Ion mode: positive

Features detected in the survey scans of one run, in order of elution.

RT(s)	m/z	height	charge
910	447.351	4.3e1	-
911	504.434	1.4e2	-
911	186.978	1.4e2	-
911	284.908	9.5e1	-
911	588.526	8.4e1	-
911	634.593	6.9e1	-
911	165.987	5.6e1	-
911	626.518	4.8e1	-
911	428.404	4.6e1	-
911	447.342	4.3e1	-
911	542.428	1.2e2	-
911	481.441	9.2e1	-
911	583.426	9.0e1	-
911	443.318	5.1e1	-
912	140.995	1.4e2	-
912	592.548	1.2e2	-
912	702.506	9.2e1	-
912	502.418	8.6e1	-
912	519.449	7.9e1	-
912	557.442	6.5e1	-
912	451.385	5.8e1	-
912	286.902	5.7e1	-
912	641.276	5.4e1	-
912	111.324	4.5e1	-
912	381.197	4.2e1	-
912	580.553	1.1e2	-
912	576.521	1.1e2	1
912	516.434	9.8e1	-
912	465.394	8.2e1	-
912	488.402	6.2e1	-
912	636.615	5.7e1	-
912	612.504	5.6e1	-
912	291.250	5.5e1	-
912	379.293	5.3e1	-
912	501.394	4.2e1	-
913	483.453	9.8e1	-
913	450.387	7.6e1	-
913	396.325	7.6e1	-
913	445.311	7.0e1	-
913	442.415	6.6e1	-
913	421.336	6.1e1	-
913	591.534	5.9e1	-
913	587.494	4.2e1	-
913	526.413	1.3e2	1
913	584.460	1.1e2	-
913	608.575	9.1e1	-
913	716.521	7.5e1	-
913	568.549	7.2e1	-
913	366.311	7.0e1	-
913	489.403	5.2e1	-
914	554.533	8.7e1	-
914	634.588	8.4e1	-
914	383.201	6.9e1	-
914	448.373	6.3e1	-
914	596.584	6.3e1	-
914	380.325	6.0e1	-
914	408.342	5.9e1	-
914	790.552	5.6e1	-
914	490.421	1.2e2	-
914	481.434	1.1e2	-
914	498.383	8.3e1	-
914	593.554	6.3e1	-
914	477.407	6.1e1	-
914	543.434	6.0e1	-
914	421.342	4.9e1	-
914	394.335	4.5e1	-
914	460.373	4.2e1	-
915	564.521	1.4e2	-
915	478.419	1.4e2	-
915	618.561	8.8e1	-
915	453.398	7.6e1	-
915	529.407	7.2e1	-
915	672.503	6.8e1	-
915	579.547	6.4e1	-
915	646.596	6.3e1	1
915	553.535	5.9e1	-
915	515.404	5.6e1	-
915	412.369	5.0e1	-
915	425.359	4.4e1	-
915	632.583	9.1e1	-
915	423.342	6.5e1	-
915	589.521	5.5e1	-
915	617.552	5.2e1	-
916	483.445	1.2e2	-
916	223.985	1.1e2	-
916	526.512	9.6e1	-
916	265.249	5.4e1	-
916	541.424	5.2e1	-
916	455.421	5.0e1	-
916	674.634	5.0e1	-
916	453.772	4.9e1	-
916	420.338	4.2e1	-
916	570.452	1.5e2	-
916	572.462	1.5e2	-
916	438.376	1.0e2	-
916	604.548	9.6e1	-
916	245.879	6.3e1	-
916	662.626	6.0e1	-
916	581.569	5.4e1	-
916	286.898	5.2e1	-
